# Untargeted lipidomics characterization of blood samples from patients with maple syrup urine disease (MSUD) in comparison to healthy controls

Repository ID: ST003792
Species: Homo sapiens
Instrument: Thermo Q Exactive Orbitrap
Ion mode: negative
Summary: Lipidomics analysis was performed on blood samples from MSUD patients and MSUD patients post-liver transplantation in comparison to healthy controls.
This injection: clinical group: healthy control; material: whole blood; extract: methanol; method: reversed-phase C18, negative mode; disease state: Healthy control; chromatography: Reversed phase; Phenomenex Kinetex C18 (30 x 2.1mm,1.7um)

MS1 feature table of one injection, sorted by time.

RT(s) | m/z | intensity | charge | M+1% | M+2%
3 | 299.1508 | 8.1e3 | - | - | -
4 | 138.0742 | 1.0e4 | - | - | -
4 | 187.1081 | 9.2e3 | - | - | -
5 | 213.1131 | 1.1e4 | - | - | -
5 | 131.0814 | 9.5e3 | - | - | -
5 | 267.1465 | 7.9e3 | - | - | -
5 | 169.1225 | 9.9e3 | - | - | -
6 | 149.0085 | 8.9e3 | - | - | -
6 | 204.0260 | 8.6e3 | - | - | -
6 | 184.0720 | 7.9e3 | - | - | -
6 | 202.0287 | 1.6e4 | - | - | -
6 | 260.1154 | 8.9e3 | - | - | -
6 | 311.2959 | 7.7e3 | - | - | -
7 | 216.0887 | 1.1e4 | - | - | -
7 | 251.1403 | 1.0e4 | - | - | -
7 | 138.0297 | 8.9e3 | - | - | -
7 | 191.0565 | 8.7e3 | - | - | -
7 | 231.1431 | 1.0e4 | - | - | -
7 | 274.1312 | 8.9e3 | - | - | -
7 | 302.1623 | 8.5e3 | - | - | -
7 | 176.0457 | 7.8e3 | - | - | -
7 | 285.1353 | 7.6e3 | - | - | -
7 | 268.1307 | 8.7e3 | - | - | -
8 | 255.2469 | 1.2e4 | - | - | -
8 | 316.9791 | 9.7e3 | - | - | -
8 | 182.1179 | 8.4e3 | - | - | -
9 | 159.0554 | 9.1e3 | - | - | -
9 | 228.0888 | 8.0e3 | - | - | -
9 | 282.9579 | 9.8e3 | - | - | -
9 | 212.1402 | 8.8e3 | - | - | -
9 | 201.0877 | 8.4e3 | - | - | -
9 | 181.0862 | 7.9e3 | - | - | -
9 | 168.0851 | 7.8e3 | - | - | -
9 | 272.1514 | 7.5e3 | - | - | -
9 | 232.9753 | 1.1e4 | - | - | -
9 | 214.0983 | 9.8e3 | - | - | -
9 | 271.1195 | 8.5e3 | - | - | -
9 | 140.0342 | 8.1e3 | - | - | -
9 | 208.0724 | 7.6e3 | - | - | -
12 | 184.9848 | 2.7e5 | - | - | -
12 | 171.0766 | 2.5e5 | - | - | -
12 | 434.1969 | 2.0e5 | - | - | -
13 | 243.0624 | 2.4e5 | - | - | -
13 | 407.2078 | 2.1e5 | - | - | -
13 | 341.1094 | 1.8e5 | - | - | -
13 | 131.0340 | 1.5e5 | - | - | -
13 | 563.1837 | 1.5e5 | - | - | -
15 | 229.0581 | 3.0e5 | - | - | -
15 | 166.9743 | 2.0e5 | - | - | -
16 | 230.9234 | 2.3e5 | - | - | -
16 | 243.0390 | 2.3e5 | - | - | -
16 | 478.9308 | 2.1e5 | - | - | -
16 | 558.9366 | 2.1e5 | - | - | -
16 | 644.9417 | 2.0e5 | - | - | -
16 | 582.8144 | 2.0e5 | - | - | -
16 | 664.8172 | 1.7e5 | - | - | -
16 | 145.0860 | 1.6e5 | - | - | -
16 | 584.8121 | 1.6e5 | - | - | -
16 | 482.9736 | 1.4e5 | - | - | -
16 | 232.9208 | 1.2e5 | - | - | -
16 | 352.9207 | 1.0e5 | - | - | -
17 | 802.8126 | 3.0e5 | - | - | -
17 | 383.2079 | 2.9e5 | - | - | -
17 | 886.8146 | 2.7e5 | - | - | -
17 | 576.9083 | 2.7e5 | - | - | -
17 | 772.8645 | 2.7e5 | - | - | -
17 | 870.8413 | 2.7e5 | - | - | -
17 | 396.9092 | 2.6e5 | - | - | -
17 | 330.8800 | 2.5e5 | - | - | -
17 | 804.8126 | 2.5e5 | - | - | -
17 | 360.9900 | 2.4e5 | - | - | -
17 | 494.8863 | 2.4e5 | - | - | -
17 | 278.9867 | 2.2e5 | - | - | -
17 | 966.8174 | 2.2e5 | - | - | -
17 | 510.8597 | 1.9e5 | - | - | -
17 | 826.7746 | 1.9e5 | - | - | -
17 | 466.8704 | 1.8e5 | - | - | -
17 | 624.8309 | 1.8e5 | - | - | -
17 | 562.9387 | 1.7e5 | - | - | -
17 | 982.7936 | 1.7e5 | - | - | -
17 | 646.7937 | 1.7e5 | - | - | -
17 | 656.9139 | 1.7e5 | - | - | -
17 | 762.9613 | 1.7e5 | - | - | -
17 | 428.8569 | 1.6e5 | - | - | -
17 | 682.9568 | 1.6e5 | - | - | -
17 | 810.8016 | 1.6e5 | - | - | -
17 | 664.9841 | 1.5e5 | - | - | -
17 | 720.8089 | 1.5e5 | - | - | -
17 | 592.8623 | 1.3e5 | - | - | -
17 | 722.8083 | 1.3e5 | - | - | -
17 | 608.8362 | 1.2e5 | - | - | -
17 | 526.8332 | 1.1e5 | - | - | -
17 | 483.9344 | 1.1e5 | - | - | -
17 | 480.9326 | 1.0e5 | - | - | -
17 | 430.8735 | 9.7e4 | - | - | -
17 | 196.9828 | 9.2e4 | - | - | -
18 | 506.8887 | 3.0e5 | - | - | -
18 | 310.9347 | 2.9e5 | - | - | -
18 | 588.8921 | 2.9e5 | - | - | -
18 | 990.8628 | 2.7e5 | - | - | -
18 | 540.9126 | 2.6e5 | - | - | -
18 | 227.1010 | 2.6e5 | - | - | -
18 | 142.9740 | 2.5e5 | - | - | -
18 | 656.8627 | 2.4e5 | - | - | -
18 | 556.9440 | 2.2e5 | - | - | -
18 | 420.9331 | 2.2e5 | - | - | -
18 | 393.2287 | 2.0e5 | - | - | -
18 | 369.2287 | 2.0e5 | - | - | -
18 | 474.8837 | 1.9e5 | - | - | -
18 | 376.9064 | 1.9e5 | - | - | -
18 | 391.2131 | 1.9e5 | - | - | -
18 | 728.7967 | 1.8e5 | - | - | -
18 | 158.9692 | 1.7e5 | - | - | -
18 | 322.9556 | 1.6e5 | - | - | -
18 | 458.9098 | 1.6e5 | - | - | -
18 | 502.9362 | 1.4e5 | - | - | -
18 | 360.9326 | 1.2e5 | - | - | -
18 | 306.9817 | 1.0e5 | - | - | -
18 | 181.0086 | 9.8e4 | - | - | -
20 | 243.0752 | 2.1e5 | - | - | -
20 | 465.1898 | 1.6e5 | - | - | -
20 | 213.0852 | 1.5e5 | - | - | -
20 | 467.2290 | 1.1e5 | - | - | -
20 | 436.9066 | 8.2e4 | - | - | -
21 | 365.1972 | 1.4e5 | - | - | -
21 | 449.2175 | 1.4e5 | - | - | -
21 | 448.3071 | 1.0e5 | - | - | -
21 | 445.2452 | 7.9e4 | - | - | -
21 | 662.2354 | 5.3e4 | - | - | -
22 | 349.2023 | 1.4e5 | - | - | -
22 | 132.0555 | 1.1e5 | - | - | -
22 | 136.0391 | 1.0e5 | - | - | -
22 | 666.3269 | 8.8e4 | - | - | -
22 | 163.0867 | 7.3e4 | - | - | -
22 | 346.9933 | 7.1e4 | - | - | -
22 | 130.0398 | 6.5e4 | - | - | -
22 | 154.0863 | 5.9e4 | - | - | -
22 | 153.0659 | 5.4e4 | - | - | -
22 | 588.2588 | 5.2e4 | - | - | -
22 | 250.1198 | 5.1e4 | - | - | -
22 | 203.0930 | 4.8e4 | - | - | -
22 | 229.1092 | 4.7e4 | - | - | -
22 | 592.2542 | 3.8e4 | - | - | -
23 | 477.2713 | 9.5e4 | - | - | -
23 | 265.1447 | 6.8e4 | - | - | -
23 | 244.9081 | 6.7e4 | - | - | -
23 | 451.2342 | 6.0e4 | - | - | -
23 | 246.9052 | 6.0e4 | - | - | -
23 | 187.1332 | 5.3e4 | - | - | -
23 | 267.1144 | 4.9e4 | - | - | -
23 | 546.2478 | 4.8e4 | - | - | -
23 | 464.3019 | 2.4e5 | 1 | 27 | -
23 | 443.2290 | 1.8e5 | 1 | 23 | -
23 | 131.0813 | 1.7e5 | - | - | -
23 | 562.2787 | 5.1e4 | - | - | -
23 | 236.1404 | 4.9e4 | - | - | -
23 | 329.1147 | 4.3e4 | - | - | -
23 | 188.0822 | 3.7e4 | - | - | -
23 | 193.0976 | 3.3e4 | - | - | -
23 | 450.2214 | 2.9e4 | - | - | -
23 | 478.1987 | 1.8e5 | 1 | 32 | -
23 | 167.0817 | 9.2e4 | - | - | -
23 | 217.1091 | 6.3e4 | - | - | -
23 | 171.0667 | 5.6e4 | - | - | -
23 | 375.2179 | 5.0e4 | - | - | -
23 | 331.1917 | 4.9e4 | - | - | -
23 | 340.1534 | 4.2e4 | - | - | -
23 | 236.1040 | 3.4e4 | - | - | -
23 | 159.1129 | 3.4e4 | - | - | -
23 | 138.0660 | 3.4e4 | - | - | -
23 | 413.2184 | 2.9e4 | - | - | -
23 | 419.2074 | 2.7e4 | - | - | -
23 | 344.0323 | 2.5e4 | - | - | -
23 | 221.1543 | 2.5e4 | - | - | -
23 | 451.2110 | 2.2e4 | - | - | -
23 | 261.1355 | 2.1e4 | - | - | -
24 | 143.1066 | 2.2e5 | - | - | -
24 | 475.2553 | 1.4e5 | 1 | 28 | -
24 | 592.2897 | 9.9e4 | 1 | 35 | -
24 | 670.3024 | 8.5e4 | 1 | 40 | -
24 | 421.2236 | 7.7e4 | - | - | -
24 | 550.2801 | 5.2e4 | - | - | -
24 | 457.2448 | 4.6e4 | - | - | -
24 | 349.0057 | 4.6e4 | - | - | -
24 | 473.2395 | 4.4e4 | - | - | -
24 | 594.3057 | 3.0e4 | - | - | -
24 | 350.2058 | 2.8e4 | - | - | -
24 | 343.1765 | 2.7e4 | - | - | -
24 | 259.0226 | 2.3e4 | - | - | -
24 | 315.1357 | 2.2e4 | - | - | -
24 | 287.1505 | 6.1e4 | - | - | -
24 | 344.9985 | 2.4e4 | - | - | -
25 | 289.9957 | 3.1e4 | - | - | -
25 | 167.1432 | 2.9e4 | - | - | -
25 | 581.2406 | 2.8e4 | - | - | -
26 | 271.1091 | 1.0e5 | - | - | -
26 | 134.0347 | 4.1e4 | - | - | -
26 | 285.1347 | 1.6e4 | - | - | -
26 | 395.2442 | 2.4e5 | 1 | 26 | -
26 | 162.0551 | 1.5e5 | - | - | -
26 | 211.1335 | 6.1e4 | - | - | -
26 | 449.1951 | 5.4e4 | - | - | -
26 | 295.1916 | 4.9e4 | - | - | -
26 | 181.1226 | 4.5e4 | - | - | -
26 | 253.0985 | 4.3e4 | - | - | -
26 | 397.2057 | 3.8e4 | - | - | -
26 | 197.1177 | 3.6e4 | - | - | -
26 | 179.1069 | 3.5e4 | - | - | -
26 | 433.2214 | 3.3e4 | - | - | -
26 | 253.1447 | 2.6e4 | - | - | -
26 | 505.9887 | 2.4e4 | - | - | -
26 | 237.1495 | 2.3e4 | - | - | -
26 | 429.2137 | 1.8e4 | - | - | -
26 | 167.1068 | 1.3e5 | - | - | -
26 | 151.0390 | 2.3e4 | - | - | -
26 | 317.1611 | 1.8e4 | - | - | -
26 | 551.2830 | 1.8e4 | - | - | -
26 | 355.2493 | 1.7e4 | - | - | -
27 | 611.2516 | 5.9e4 | 1 | 46 | -
27 | 549.2671 | 4.7e4 | - | - | -
27 | 285.2074 | 2.5e4 | - | - | -
27 | 171.0767 | 2.5e4 | - | - | -
27 | 229.1189 | 1.7e4 | - | - | -
27 | 489.2709 | 1.6e4 | - | - | -
27 | 369.1744 | 1.6e5 | 1 | 22 | -
27 | 305.1432 | 5.2e4 | - | - | -
27 | 672.3184 | 4.1e4 | - | - | -
27 | 225.1130 | 2.0e4 | - | - | -
27 | 199.1082 | 2.0e4 | - | - | -
27 | 154.0499 | 1.7e4 | - | - | -
28 | 134.0459 | 1.6e4 | - | - | -
28 | 267.1084 | 1.4e4 | - | - | -
28 | 180.1021 | 1.4e4 | - | - | -
28 | 225.0614 | 1.4e4 | - | - | -
28 | 144.0655 | 5.5e4 | - | - | -
28 | 173.0923 | 1.8e4 | - | - | -
28 | 143.0814 | 1.7e4 | - | - | -
28 | 201.0373 | 1.5e4 | - | - | -
28 | 296.1620 | 1.4e4 | - | - | -
28 | 245.1403 | 1.3e4 | - | - | -
29 | 309.2075 | 1.8e5 | 1 | 19 | -
29 | 269.0879 | 5.0e4 | - | - | -
29 | 650.3319 | 4.1e4 | 1 | 34 | -
29 | 293.1761 | 3.7e4 | - | - | -
29 | 225.1491 | 2.4e4 | - | - | -
29 | 305.1977 | 1.4e4 | - | - | -
29 | 380.2527 | 1.3e4 | - | - | -
29 | 168.1021 | 2.0e4 | - | - | -
29 | 277.0738 | 1.9e4 | - | - | -
29 | 354.0618 | 1.8e4 | - | - | -
29 | 577.2980 | 1.4e4 | - | - | -
29 | 181.0863 | 1.1e4 | - | - | -
30 | 548.2635 | 1.8e5 | - | - | -
30 | 630.3073 | 1.2e5 | 1 | 31 | -
30 | 407.2806 | 3.4e4 | - | - | -
30 | 132.8666 | 2.0e4 | - | - | -
30 | 239.1290 | 1.6e4 | - | - | -
30 | 207.1385 | 1.3e4 | - | - | -
30 | 652.3479 | 2.6e4 | - | - | -
30 | 285.9896 | 2.4e4 | - | - | -
30 | 465.2263 | 2.3e4 | - | - | -
30 | 576.2600 | 1.7e4 | - | - | -
30 | 540.2393 | 1.5e4 | - | - | -
30 | 156.8938 | 1.4e4 | - | - | -
30 | 165.0547 | 1.3e4 | - | - | -
30 | 263.1058 | 1.1e4 | - | - | -
30 | 353.2337 | 2.3e5 | - | - | -
30 | 149.0473 | 4.5e4 | - | - | -
30 | 643.2780 | 2.1e4 | - | - | -
30 | 193.1227 | 1.9e4 | - | - | -
30 | 319.0083 | 1.5e4 | - | - | -
30 | 197.0310 | 1.5e4 | - | - | -
31 | 673.1873 | 9.2e4 | 1 | 41 | -
31 | 128.0704 | 1.4e4 | - | - | -
31 | 148.0393 | 1.3e4 | - | - | -
31 | 195.1384 | 1.2e4 | - | - | -
31 | 217.0294 | 2.6e4 | - | - | -
31 | 225.1857 | 1.0e4 | - | - | -
32 | 354.2371 | 4.8e4 | - | - | -
32 | 507.2237 | 4.1e4 | 1 | 27 | -
32 | 717.3150 | 2.4e4 | - | - | -
32 | 297.2073 | 2.2e4 | - | - | -
32 | 483.1522 | 1.7e4 | - | - | -
32 | 169.1225 | 6.7e4 | - | - | -
32 | 574.2793 | 3.5e4 | - | - | -
33 | 377.2337 | 4.5e4 | 1 | 25 | -
33 | 187.0413 | 1.3e4 | - | - | -
33 | 263.1656 | 1.2e4 | - | - | -
33 | 255.2219 | 1.1e4 | - | - | -
33 | 127.0387 | 9.7e3 | - | - | -
33 | 427.2340 | 1.4e5 | 1 | 26 | -
33 | 313.2388 | 1.0e5 | 1 | 21 | -
33 | 318.9803 | 4.8e4 | - | - | -
33 | 576.2949 | 4.6e4 | - | - | -
33 | 327.1354 | 3.7e4 | - | - | -
33 | 362.9702 | 2.6e4 | - | - | -
33 | 159.8929 | 1.5e4 | - | - | -
34 | 546.2842 | 2.8e4 | - | - | -
34 | 530.3106 | 1.6e4 | - | - | -
34 | 321.2076 | 1.3e4 | - | - | -
34 | 162.0479 | 1.0e4 | - | - | -
34 | 183.1383 | 9.8e3 | - | - | -
34 | 241.0722 | 2.3e4 | - | - | -
34 | 381.2652 | 1.4e4 | - | - | -
34 | 187.0615 | 9.6e3 | - | - | -
35 | 192.0659 | 2.8e5 | 1 | 11 | -
35 | 575.2825 | 1.5e4 | - | - | -
35 | 329.2489 | 1.1e4 | - | - | -
35 | 245.1554 | 1.1e4 | - | - | -
35 | 335.2232 | 8.3e4 | 1 | 22 | -
35 | 355.1700 | 1.3e4 | - | - | -
35 | 277.1670 | 1.3e4 | - | - | -
35 | 241.1557 | 9.3e3 | - | - | -
35 | 459.2605 | 1.7e5 | 1 | 27 | -
35 | 307.1919 | 1.9e4 | - | - | -
35 | 578.3106 | 1.6e4 | - | - | -
35 | 171.9460 | 1.4e4 | - | - | -
36 | 205.0977 | 1.4e4 | - | - | -
36 | 612.2552 | 1.1e4 | - | - | -
36 | 510.2844 | 1.5e4 | - | - | -
36 | 286.2027 | 1.5e4 | - | - | -
36 | 249.1497 | 1.0e4 | - | - | -
37 | 492.2371 | 2.5e4 | - | - | -
37 | 281.2407 | 1.2e4 | - | - | -
37 | 228.1603 | 1.2e4 | - | - | -
37 | 309.2804 | 1.1e4 | - | - | -
37 | 163.0503 | 9.6e3 | - | - | -
37 | 331.2647 | 8.3e3 | - | - | -
37 | 498.2900 | 3.7e4 | 1 | 26 | -
37 | 156.0768 | 1.2e4 | - | - | -
37 | 267.1717 | 1.2e4 | - | - | -
37 | 232.1200 | 9.5e3 | - | - | -
38 | 208.0975 | 2.2e4 | - | - | -
38 | 152.0706 | 2.0e4 | - | - | -
38 | 170.0814 | 1.8e4 | - | - | -
38 | 150.0743 | 1.0e4 | - | - | -
38 | 269.1509 | 5.3e4 | - | - | -
38 | 171.1130 | 2.1e4 | - | - | -
38 | 443.2655 | 1.2e4 | - | - | -
38 | 215.1649 | 1.2e4 | - | - | -
38 | 251.1654 | 1.1e4 | - | - | -
38 | 329.1974 | 1.1e4 | - | - | -
38 | 214.1084 | 1.0e4 | - | - | -
38 | 229.0594 | 9.8e3 | - | - | -
39 | 185.1112 | 1.1e4 | - | - | -
39 | 286.1665 | 9.9e3 | - | - | -
39 | 211.0974 | 9.6e3 | - | - | -
39 | 664.1639 | 1.3e4 | - | - | -
39 | 418.1776 | 1.1e4 | - | - | -
40 | 160.8917 | 1.8e4 | - | - | -
40 | 164.8945 | 9.4e3 | - | - | -
40 | 610.3367 | 1.1e5 | - | - | -
40 | 202.1079 | 1.8e4 | - | - | -
40 | 190.0615 | 9.5e3 | - | - | -
40 | 724.1844 | 2.3e4 | - | - | -
40 | 337.2387 | 1.4e4 | - | - | -
40 | 133.0130 | 1.2e4 | - | - | -
40 | 279.1464 | 1.0e4 | - | - | -
40 | 311.2958 | 1.0e4 | - | - | -
40 | 416.3103 | 8.2e3 | - | - | -
41 | 381.2286 | 1.5e4 | - | - | -
41 | 213.0856 | 8.9e3 | - | - | -
42 | 611.3401 | 3.6e4 | - | - | -
42 | 182.0815 | 2.3e4 | - | - | -
42 | 175.0868 | 1.5e4 | - | - | -
42 | 283.1106 | 1.1e4 | - | - | -
42 | 147.0288 | 1.1e4 | - | - | -
42 | 251.1402 | 9.9e3 | - | - | -
42 | 239.1652 | 9.7e3 | - | - | -
42 | 215.1034 | 9.5e3 | - | - | -
42 | 232.9752 | 8.2e3 | - | - | -
42 | 216.1238 | 3.8e4 | - | - | -
42 | 172.0970 | 2.3e4 | - | - | -
42 | 228.1239 | 2.3e4 | - | - | -
42 | 161.0823 | 1.6e4 | - | - | -
42 | 253.1559 | 1.1e4 | - | - | -
42 | 305.1619 | 8.0e3 | - | - | -
43 | 508.2683 | 6.0e4 | 1 | 28 | -
43 | 195.1384 | 1.4e4 | - | - | -
43 | 247.1200 | 2.2e4 | - | - | -
43 | 245.1504 | 1.6e4 | - | - | -
43 | 387.0265 | 1.6e4 | - | - | -
43 | 725.1882 | 1.2e4 | - | - | -
43 | 211.0974 | 9.6e3 | - | - | -
43 | 146.0812 | 2.0e4 | - | - | -
43 | 323.2230 | 1.3e4 | - | - | -
43 | 163.0504 | 1.0e4 | - | - | -
43 | 161.8931 | 9.8e3 | - | - | -
43 | 299.2594 | 8.4e3 | - | - | -
44 | 249.1495 | 1.1e4 | - | - | -
44 | 191.1011 | 1.0e4 | - | - | -
44 | 212.1037 | 5.8e4 | - | - | -
44 | 169.0973 | 5.6e4 | - | - | -
44 | 126.0548 | 3.6e4 | - | - | -
44 | 409.2000 | 2.4e4 | - | - | -
44 | 235.1198 | 2.3e4 | - | - | -
44 | 133.0395 | 2.1e4 | - | - | -
44 | 195.0769 | 2.1e4 | - | - | -
44 | 283.1665 | 2.1e4 | - | - | -
44 | 131.0603 | 1.8e4 | - | - | -
